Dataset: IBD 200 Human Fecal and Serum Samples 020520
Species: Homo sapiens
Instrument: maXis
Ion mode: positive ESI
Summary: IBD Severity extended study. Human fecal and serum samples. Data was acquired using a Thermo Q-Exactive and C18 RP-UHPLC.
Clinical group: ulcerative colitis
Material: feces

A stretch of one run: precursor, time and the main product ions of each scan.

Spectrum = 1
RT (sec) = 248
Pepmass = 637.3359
|m/z|Intensität|
|-----|-----|
|263.094|0.03|
|343.164|0.36|
|344.172|1.00|
|345.175|0.26|
|346.176|0.03|
|468.256|0.06|
|469.255|0.17|
|470.265|0.08|
|471.265|0.03|
|510.221|0.12|
|511.220|0.03|
|512.240|0.14|
|513.249|0.04|
|635.314|0.04|
//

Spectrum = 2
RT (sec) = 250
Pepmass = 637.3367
|m/z|Intensität|
|-----|-----|
|130.065|0.03|
|288.925|0.02|
|343.167|0.24|
|344.172|1.00|
|345.177|0.19|
|346.196|0.02|
|468.248|0.04|
|469.253|0.15|
|470.261|0.04|
|510.224|0.05|
|512.238|0.19|
//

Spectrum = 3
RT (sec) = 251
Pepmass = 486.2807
|m/z|Intensität|
|-----|-----|
|156.075|0.02|
|178.093|0.03|
|182.092|0.05|
|196.111|0.04|
|269.135|0.02|
|343.176|0.08|
|345.147|0.06|
|361.188|1.00|
|362.190|0.16|
|363.197|0.03|
//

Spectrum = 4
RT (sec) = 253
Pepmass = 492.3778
|m/z|Intensität|
|-----|-----|
|100.075|0.05|
|120.082|0.03|
|128.070|0.32|
|130.086|0.03|
|140.107|0.03|
|158.122|0.03|
|161.098|0.03|
|240.103|0.04|
|282.234|0.03|
|299.235|0.04|
|456.350|0.04|
|474.358|1.00|
|475.361|0.33|
|476.364|0.07|
//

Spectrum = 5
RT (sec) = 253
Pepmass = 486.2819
|m/z|Intensität|
|-----|-----|
|97.099|0.05|
|156.077|0.11|
|178.095|0.06|
|209.077|0.10|
|299.166|0.05|
|343.179|0.12|
|345.142|0.07|
|359.197|0.21|
|360.201|0.12|
|361.186|1.00|
|362.192|0.22|
|425.705|0.06|
|484.305|0.05|
|486.283|0.06|
//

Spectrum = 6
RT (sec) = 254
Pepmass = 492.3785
|m/z|Intensität|
|-----|-----|
|128.070|0.20|
|180.104|0.14|
|251.109|0.05|
|299.252|0.05|
|474.207|0.06|
|474.356|1.00|
|475.363|0.35|
//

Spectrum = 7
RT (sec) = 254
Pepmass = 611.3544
|m/z|Intensität|
|-----|-----|
|180.102|0.07|
|285.153|0.07|
|301.154|0.15|
|331.163|0.09|
|343.167|0.36|
|344.171|0.39|
|468.250|1.00|
|469.257|0.54|
|470.253|0.08|
|486.268|0.06|
|593.335|0.73|
|594.339|0.31|
|595.364|0.09|
|611.356|0.10|
//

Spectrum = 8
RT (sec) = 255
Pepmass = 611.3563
|m/z|Intensität|
|-----|-----|
|180.102|0.04|
|194.082|0.05|
|301.158|0.13|
|329.151|0.08|
|343.165|0.18|
|344.174|0.47|
|345.174|0.05|
|468.250|1.00|
|469.254|0.38|
|470.262|0.09|
|486.259|0.07|
|593.333|0.63|
|594.336|0.27|
|611.349|0.07|
//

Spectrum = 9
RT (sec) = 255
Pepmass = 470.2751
|m/z|Intensität|
|-----|-----|
|83.086|0.04|
|126.092|0.07|
|156.075|0.02|
|157.059|0.03|
|166.088|0.11|
|180.100|0.05|
|194.082|0.03|
|272.153|0.04|
|285.160|0.06|
|303.172|0.03|
|344.178|0.05|
|345.182|1.00|
|346.184|0.23|
|347.183|0.03|
//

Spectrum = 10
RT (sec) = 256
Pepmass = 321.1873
|m/z|Intensität|
|-----|-----|
|83.086|0.36|
|108.081|0.97|
|109.083|0.08|
|126.090|0.33|
|134.096|0.12|
|136.076|0.79|
|150.092|1.00|
|168.101|0.26|
|178.086|0.22|
|196.098|0.09|
|233.164|0.09|
|248.176|0.05|
|259.082|0.06|
|261.158|0.08|
//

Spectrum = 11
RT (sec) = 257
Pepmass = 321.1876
|m/z|Intensität|
|-----|-----|
|83.087|0.34|
|96.081|0.06|
|108.081|0.90|
|109.063|0.05|
|109.083|0.09|
|122.096|0.08|
|126.092|0.18|
|132.081|0.06|
|136.075|1.00|
|150.091|0.73|
|151.093|0.10|
|168.102|0.39|
|178.086|0.25|
|196.098|0.19|
//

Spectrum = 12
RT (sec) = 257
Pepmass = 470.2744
|m/z|Intensität|
|-----|-----|
|83.085|0.02|
|110.070|0.04|
|126.092|0.08|
|166.088|0.08|
|180.101|0.03|
|237.104|0.02|
|271.145|0.03|
|272.159|0.02|
|285.167|0.03|
|303.166|0.04|
|344.172|0.05|
|345.180|1.00|
|346.183|0.21|
|347.181|0.05|
//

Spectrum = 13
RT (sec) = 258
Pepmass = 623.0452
|m/z|Intensität|
|-----|-----|
|331.955|0.09|
|351.959|0.06|
|393.971|0.15|
|413.977|0.15|
|415.973|0.14|
|455.987|0.16|
|457.981|0.07|
|475.995|0.18|
|477.990|0.30|
|478.991|0.04|
|540.006|1.00|
|541.009|0.07|
|558.016|0.31|
//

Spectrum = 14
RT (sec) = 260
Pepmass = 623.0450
|m/z|Intensität|
|-----|-----|
|289.942|0.05|
|331.954|0.08|
|351.960|0.07|
|393.971|0.14|
|413.979|0.10|
|415.974|0.12|
|455.988|0.17|
|475.993|0.21|
|477.990|0.35|
|478.985|0.06|
|540.007|1.00|
|541.011|0.11|
|558.018|0.34|
|559.018|0.05|
//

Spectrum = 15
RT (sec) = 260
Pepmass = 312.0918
|m/z|Intensität|
|-----|-----|
|65.039|0.05|
|81.046|0.05|
|92.050|0.32|
|99.056|0.05|
|108.045|0.54|
|125.060|0.08|
|127.049|0.07|
|141.054|0.13|
|154.062|0.17|
|155.065|0.07|
|156.011|0.24|
|156.077|1.00|
|173.057|0.12|
|218.026|0.08|
//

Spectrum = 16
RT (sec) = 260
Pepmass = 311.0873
|m/z|Intensität|
|-----|-----|
|92.049|0.25|
|93.055|0.03|
|108.045|0.40|
|127.051|0.03|
|154.062|0.06|
|155.069|0.08|
|156.012|0.54|
|156.077|1.00|
|157.016|0.05|
|157.079|0.09|
|218.023|0.17|
|230.078|0.03|
|245.103|0.19|
|246.107|0.03|
//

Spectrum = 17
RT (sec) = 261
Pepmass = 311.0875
|m/z|Intensität|
|-----|-----|
|92.050|0.44|
|108.045|0.70|
|124.050|0.05|
|125.059|0.05|
|127.049|0.05|
|141.052|0.07|
|154.062|0.18|
|155.068|0.06|
|156.013|0.21|
|156.077|1.00|
|157.079|0.05|
|173.058|0.12|
|218.021|0.04|
|245.104|0.05|
//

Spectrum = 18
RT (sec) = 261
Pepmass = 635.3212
|m/z|Intensität|
|-----|-----|
|180.100|0.04|
|193.085|0.05|
|301.153|0.04|
|343.127|0.18|
|509.213|0.04|
|510.223|1.00|
|511.227|0.32|
|512.231|0.10|
|617.298|0.04|
|618.299|0.04|
//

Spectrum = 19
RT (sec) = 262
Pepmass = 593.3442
|m/z|Intensität|
|-----|-----|
|126.089|0.06|
|166.086|0.12|
|180.099|0.05|
|343.163|0.21|
|344.174|0.25|
|345.181|0.89|
|346.187|0.20|
|452.224|0.04|
|468.248|1.00|
|469.251|0.34|
|470.265|0.57|
|471.270|0.26|
|472.272|0.05|
|591.314|0.08|
//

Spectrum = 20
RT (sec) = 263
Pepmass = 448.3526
|m/z|Intensität|
|-----|-----|
|100.076|0.03|
|128.072|0.18|
|133.102|0.02|
|135.117|0.02|
|140.108|0.05|
|161.103|0.03|
|161.134|0.02|
|255.208|0.04|
|273.225|0.05|
|413.328|0.03|
|428.318|0.05|
|430.332|1.00|
|431.336|0.41|
|432.337|0.05|
//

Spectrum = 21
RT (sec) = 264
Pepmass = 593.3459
|m/z|Intensität|
|-----|-----|
|166.089|0.03|
|180.102|0.03|
|285.160|0.03|
|343.165|0.52|
|344.173|1.00|
|345.178|0.38|
|346.183|0.07|
|467.243|0.02|
|468.249|0.51|
|469.255|0.25|
|470.260|0.27|
|471.268|0.06|
|591.317|0.04|
//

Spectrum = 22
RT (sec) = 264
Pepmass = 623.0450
|m/z|Intensität|
|-----|-----|
|331.954|0.08|
|344.172|0.24|
|393.969|0.16|
|415.973|0.12|
|455.990|0.16|
|468.250|0.60|
|469.254|0.15|
|475.991|0.16|
|477.988|0.40|
|540.005|1.00|
|541.006|0.11|
|558.016|0.30|
|593.335|0.45|
|594.337|0.19|
//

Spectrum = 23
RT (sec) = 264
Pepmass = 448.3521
|m/z|Intensität|
|-----|-----|
|100.076|0.03|
|121.064|0.03|
|121.107|0.03|
|128.071|0.10|
|133.099|0.04|
|142.084|0.10|
|160.097|0.23|
|163.111|0.03|
|273.216|0.04|
|384.304|0.03|
|413.335|0.03|
|428.312|0.04|
|430.329|1.00|
|431.336|0.32|
//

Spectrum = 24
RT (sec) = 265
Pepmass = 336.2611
|m/z|Intensität|
|-----|-----|
|83.086|0.08|
|95.086|0.08|
|120.083|0.23|
|121.084|0.07|
|151.110|0.07|
|176.145|0.08|
|206.051|0.13|
|218.049|0.14|
|224.057|0.14|
|246.221|0.24|
|274.217|0.86|
|275.220|0.19|
|292.226|1.00|
|293.237|0.14|
//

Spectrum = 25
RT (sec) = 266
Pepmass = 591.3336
|m/z|Intensität|
|-----|-----|
|126.091|0.02|
|166.087|0.02|
|343.166|0.07|
|344.173|0.13|
|345.181|0.46|
|346.184|0.05|
|468.251|0.04|
|469.258|0.03|
|470.265|1.00|
|471.269|0.12|
//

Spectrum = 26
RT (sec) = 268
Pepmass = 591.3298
|m/z|Intensität|
|-----|-----|
|126.092|0.03|
|166.086|0.02|
|343.165|0.04|
|344.174|0.07|
|345.181|0.53|
|346.184|0.05|
|470.265|1.00|
|471.268|0.13|
//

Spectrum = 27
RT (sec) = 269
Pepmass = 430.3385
|m/z|Intensität|
|-----|-----|
|83.084|0.04|
|95.049|0.04|
|101.060|0.12|
|107.086|0.04|
|111.081|0.04|
|125.098|0.04|
|128.071|0.36|
|140.110|0.04|
|156.103|0.04|
|161.130|0.09|
|204.882|0.04|
|273.228|0.04|
|305.147|0.03|
|430.333|1.00|
//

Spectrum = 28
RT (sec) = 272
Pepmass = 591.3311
|m/z|Intensität|
|-----|-----|
|166.086|0.08|
|228.075|0.05|
|299.142|0.06|
|299.170|0.05|
|327.147|0.06|
|343.164|0.06|
|344.173|0.13|
|345.181|0.62|
|384.238|0.05|
|466.227|0.13|
|467.238|0.07|
|470.263|1.00|
|471.270|0.08|
|589.340|0.05|
//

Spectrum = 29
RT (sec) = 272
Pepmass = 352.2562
|m/z|Intensität|
|-----|-----|
|93.070|0.07|
|107.086|0.08|
|123.067|0.10|
|124.074|0.06|
|136.076|0.24|
|137.076|0.07|
|150.091|0.08|
|179.132|0.16|
|181.084|0.06|
|262.216|0.23|
|290.211|1.00|
|291.217|0.17|
|308.224|0.76|
|309.230|0.24|
//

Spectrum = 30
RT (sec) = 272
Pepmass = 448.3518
|m/z|Intensität|
|-----|-----|
|100.076|0.06|
|128.071|0.26|
|142.086|0.17|
|156.104|0.04|
|160.098|0.42|
|161.133|0.07|
|260.187|0.04|
|271.210|0.06|
|410.310|0.04|
|428.315|1.00|
|429.317|0.34|
|430.331|0.84|
|431.336|0.34|
|432.343|0.05|
//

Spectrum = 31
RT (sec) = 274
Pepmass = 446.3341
|m/z|Intensität|
|-----|-----|
|101.060|0.09|
|123.041|0.07|
|128.070|0.24|
|136.064|0.09|
|160.097|0.41|
|260.193|0.07|
|332.205|0.08|
|359.152|0.09|
|377.168|0.07|
|388.277|0.09|
|428.316|0.87|
|429.319|0.21|
|430.332|1.00|
|431.330|0.13|
//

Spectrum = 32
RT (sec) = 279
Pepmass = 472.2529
|m/z|Intensität|
|-----|-----|
|83.086|0.18|
|126.092|0.22|
|180.103|0.19|
|269.129|0.22|
|270.114|0.13|
|287.140|1.00|
|288.138|0.14|
|302.138|0.13|
|329.151|0.35|
|330.133|0.33|
|345.146|0.16|
|347.161|0.95|
|348.164|0.20|
|412.221|0.25|
//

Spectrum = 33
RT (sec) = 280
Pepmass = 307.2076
|m/z|Intensität|
|-----|-----|
|83.087|0.07|
|105.069|0.04|
|109.090|0.04|
|121.088|0.04|
|122.097|1.00|
|123.083|0.04|
|123.101|0.10|
|126.089|0.06|
|136.108|0.04|
|164.105|0.13|
|180.103|0.04|
|182.119|0.32|
|183.118|0.04|
|224.977|0.04|
//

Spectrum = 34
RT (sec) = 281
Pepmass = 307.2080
|m/z|Intensität|
|-----|-----|
|83.086|0.07|
|105.069|0.07|
|108.081|0.13|
|109.089|0.06|
|119.085|0.05|
|121.088|0.09|
|122.097|1.00|
|123.102|0.09|
|126.089|0.03|
|164.106|0.10|
|180.099|0.12|
|182.117|0.30|
|183.122|0.07|
|247.178|0.03|
//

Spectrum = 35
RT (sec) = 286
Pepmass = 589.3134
|m/z|Intensität|
|-----|-----|
|179.066|0.04|
|271.170|0.05|
|343.131|0.13|
|344.136|0.08|
|464.213|0.17|
|465.222|0.12|
|466.231|1.00|
|467.239|0.34|
|468.209|0.04|
|497.126|0.05|
|558.038|0.05|
//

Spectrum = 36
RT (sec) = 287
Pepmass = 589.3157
|m/z|Intensität|
|-----|-----|
|133.084|0.05|
|197.076|0.05|
|343.135|0.05|
|406.224|0.04|
|420.232|0.05|
|463.220|0.04|
|464.216|0.13|
|465.232|0.11|
|466.235|1.00|
|467.238|0.29|
|468.241|0.04|
|558.018|0.05|
//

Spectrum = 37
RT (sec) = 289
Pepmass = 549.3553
|m/z|Intensität|
|-----|-----|
|126.091|0.04|
|136.111|0.05|
|166.086|0.07|
|180.103|0.07|
|257.166|0.03|
|299.176|0.35|
|300.183|0.83|
|301.190|1.00|
|302.197|0.21|
|303.199|0.03|
|424.259|0.88|
|425.263|0.32|
|426.275|0.79|
|427.278|0.20|
//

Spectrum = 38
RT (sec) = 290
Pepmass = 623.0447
|m/z|Intensität|
|-----|-----|
|289.943|0.06|
|331.954|0.10|
|351.962|0.06|
|393.972|0.15|
|413.979|0.11|
|415.973|0.12|
|455.985|0.25|
|457.988|0.05|
|475.994|0.20|
|477.988|0.40|
|478.989|0.05|
|540.007|1.00|
|541.009|0.08|
|558.018|0.30|
//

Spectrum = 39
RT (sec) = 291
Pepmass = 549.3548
|m/z|Intensität|
|-----|-----|
|241.131|0.03|
|285.157|0.03|
|286.158|0.03|
|299.175|0.45|
|300.184|1.00|
|301.192|0.62|
|302.193|0.11|
|313.176|0.03|
|422.245|0.03|
|424.260|0.50|
|425.264|0.32|
|426.272|0.28|
|427.275|0.10|
|441.145|0.03|
//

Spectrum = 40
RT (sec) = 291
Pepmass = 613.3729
|m/z|Intensität|
|-----|-----|
|180.102|1.00|
|181.106|0.11|
|202.151|0.05|
|223.086|0.07|
|224.043|0.05|
|305.183|0.13|
|323.144|0.06|
|324.140|0.05|
|569.294|0.05|
//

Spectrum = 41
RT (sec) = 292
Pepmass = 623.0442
|m/z|Intensität|
|-----|-----|
|289.943|0.05|
|331.955|0.08|
|351.961|0.07|
|393.971|0.15|
|413.975|0.12|
|415.975|0.12|
|455.990|0.15|
|457.980|0.06|
|475.994|0.19|
|477.989|0.38|
|478.993|0.05|
|540.006|1.00|
|541.010|0.14|
|558.018|0.30|
//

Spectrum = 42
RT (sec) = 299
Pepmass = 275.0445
|m/z|Intensität|
|-----|-----|
|124.998|0.02|
|128.063|0.04|
|129.070|0.15|
|158.976|1.00|
|159.979|0.07|
|160.974|0.43|
|162.023|0.02|
|240.070|0.03|
//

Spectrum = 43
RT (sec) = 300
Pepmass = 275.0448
|m/z|Intensität|
|-----|-----|
|91.054|0.03|
|99.000|0.03|
|123.000|0.13|
|124.007|0.07|
|124.997|0.03|
|128.062|0.09|
|129.070|0.10|
|155.059|0.03|
|158.976|1.00|
|159.980|0.05|
|160.974|0.56|
|205.101|0.02|
|225.046|0.02|
//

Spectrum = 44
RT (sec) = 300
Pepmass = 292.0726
|m/z|Intensität|
|-----|-----|
|123.000|0.05|
|128.063|0.04|
|129.070|0.18|
|130.073|0.02|
|158.976|1.00|
|159.979|0.09|
|160.974|0.56|
|161.974|0.03|
//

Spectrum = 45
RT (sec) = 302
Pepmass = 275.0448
|m/z|Intensität|
|-----|-----|
|123.000|0.11|
|124.006|0.08|
|124.996|0.02|
|128.062|0.10|
|129.070|0.12|
|130.072|0.02|
|155.059|0.02|
|158.976|1.00|
|159.980|0.08|
|160.973|0.47|
|161.978|0.03|
|164.023|0.02|
|204.093|0.02|
|205.099|0.02|
//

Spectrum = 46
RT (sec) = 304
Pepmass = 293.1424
|m/z|Intensität|
|-----|-----|
|123.043|0.04|
|129.070|0.24|
|130.073|0.04|
|151.117|0.03|
|158.977|1.00|
|159.978|0.07|
|160.974|0.56|
|161.976|0.04|
|179.074|0.06|
|237.105|0.04|
|275.038|0.09|
|277.035|0.04|
|286.840|0.04|
|293.139|0.08|
//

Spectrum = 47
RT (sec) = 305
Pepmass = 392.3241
|m/z|Intensität|
|-----|-----|
|95.086|0.42|
|107.086|0.44|
|109.101|0.54|
|119.087|0.40|
|121.101|0.51|
|133.101|0.60|
|135.117|0.54|
|145.102|0.36|
|147.118|0.80|
|149.133|0.46|
|161.133|0.63|
|215.180|0.42|
|247.169|0.40|
|357.279|1.00|
//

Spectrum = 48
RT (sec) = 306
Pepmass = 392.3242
|m/z|Intensität|
|-----|-----|
|95.085|0.37|
|105.070|0.34|
|107.087|0.47|
|109.102|0.70|
|119.086|0.41|
|121.102|0.59|
|133.103|0.41|
|135.117|0.34|
|147.117|0.66|
|149.132|0.32|
|215.180|0.49|
|261.184|0.33|
|357.279|1.00|
|374.306|0.35|
//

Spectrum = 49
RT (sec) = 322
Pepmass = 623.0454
|m/z|Intensität|
|-----|-----|
|289.943|0.06|
|291.940|0.06|
|331.955|0.08|
|351.962|0.06|
|393.971|0.17|
|413.975|0.10|
|415.971|0.15|
|455.987|0.17|
|457.983|0.05|
|475.993|0.19|
|477.991|0.34|
|540.006|1.00|
|541.012|0.10|
|558.017|0.29|
//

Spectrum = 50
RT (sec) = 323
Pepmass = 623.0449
|m/z|Intensität|
|-----|-----|
|289.944|0.06|
|331.955|0.08|
|351.962|0.05|
|393.971|0.18|
|413.978|0.11|
|415.973|0.13|
|455.988|0.17|
|457.983|0.07|
|475.994|0.20|
|477.989|0.40|
|540.006|1.00|
|541.009|0.10|
|558.016|0.32|
|559.020|0.05|
//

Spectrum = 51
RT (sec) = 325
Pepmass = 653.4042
|m/z|Intensität|
|-----|-----|
|157.010|0.05|
|236.128|1.00|
|237.132|0.18|
|293.180|0.07|
|361.214|0.49|
|362.213|0.10|
|611.281|0.05|
//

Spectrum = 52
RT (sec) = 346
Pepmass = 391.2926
|m/z|Intensität|
|-----|-----|
|105.070|0.52|
|107.086|0.47|
|119.086|0.41|
|133.101|0.43|
|145.102|0.55|
|147.117|0.87|
|159.117|0.56|
|161.133|1.00|
|199.149|0.49|
|201.165|0.56|
|215.179|0.75|
|309.257|0.73|
|327.269|0.60|
|355.263|0.69|
//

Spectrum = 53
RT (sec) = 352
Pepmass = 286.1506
|m/z|Intensität|
|-----|-----|
|80.949|0.07|
|97.066|0.07|
|103.055|0.07|
|115.055|0.84|
|117.068|0.10|
|131.050|0.17|
|135.044|0.75|
|143.049|0.64|
|144.051|0.09|
|159.044|0.25|
|171.045|0.36|
|173.057|0.06|
|201.054|1.00|
|202.057|0.15|
//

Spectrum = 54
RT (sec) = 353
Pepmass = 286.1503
|m/z|Intensität|
|-----|-----|
|103.055|0.06|
|115.055|1.00|
|116.058|0.10|
|127.054|0.04|
|135.044|0.65|
|143.049|0.61|
|144.054|0.09|
|151.099|0.10|
|159.044|0.14|
|171.045|0.40|
|172.047|0.04|
|173.060|0.11|
|201.055|0.88|
|202.059|0.13|
//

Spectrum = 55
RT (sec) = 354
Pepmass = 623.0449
|m/z|Intensität|
|-----|-----|
|331.956|0.07|
|351.960|0.06|
|373.970|0.05|
|393.971|0.15|
|395.967|0.05|
|413.974|0.10|
|415.972|0.10|
|455.987|0.17|
|457.982|0.06|
|475.994|0.17|
|477.989|0.30|
|540.005|1.00|
|541.008|0.08|
|558.017|0.29|
//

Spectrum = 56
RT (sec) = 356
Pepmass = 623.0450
|m/z|Intensität|
|-----|-----|
|331.955|0.08|
|333.951|0.06|
|351.963|0.05|
|393.970|0.16|
|395.971|0.06|
|413.977|0.11|
|415.972|0.13|
|455.986|0.16|
|475.995|0.29|
|477.991|0.36|
|478.996|0.05|
|540.007|1.00|
|541.009|0.11|
|558.016|0.31|
//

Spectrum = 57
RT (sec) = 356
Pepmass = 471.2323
|m/z|Intensität|
|-----|-----|
|80.950|0.03|
|99.042|0.03|
|135.083|0.03|
|245.189|0.04|
|254.142|0.04|
|411.222|0.05|
|413.265|0.23|
|414.269|0.06|
|429.229|0.08|
|435.250|1.00|
|436.257|0.21|
|437.248|0.08|
|447.245|0.09|
|468.372|0.03|
//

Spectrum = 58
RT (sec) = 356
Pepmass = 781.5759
|m/z|Intensität|
|-----|-----|
|215.180|0.03|
|247.170|0.03|
|309.257|0.34|
|310.262|0.08|
|319.242|0.02|
|337.252|0.15|
|338.257|0.06|
|355.263|0.67|
|356.269|0.17|
|373.275|1.00|
|374.275|0.25|
|375.281|0.04|
|391.283|0.46|
|392.290|0.10|
//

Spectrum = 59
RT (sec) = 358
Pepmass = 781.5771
|m/z|Intensität|
|-----|-----|
|259.171|0.03|
|309.260|0.21|
|310.263|0.11|
|320.247|0.03|
|337.253|0.15|
|338.255|0.03|
|355.263|0.51|
|356.270|0.11|
|357.279|0.02|
|373.274|1.00|
|374.276|0.27|
|375.276|0.03|
|391.283|0.47|
|392.285|0.14|
//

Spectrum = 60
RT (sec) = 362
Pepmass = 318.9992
|m/z|Intensität|
|-----|-----|
|121.031|0.08|
|165.070|0.24|
|200.037|0.21|
|201.027|0.06|
|202.034|0.05|
|228.033|0.36|
|229.032|0.06|
|231.037|0.05|
|290.997|1.00|
|292.001|0.22|
|292.994|0.56|
|300.917|0.06|
//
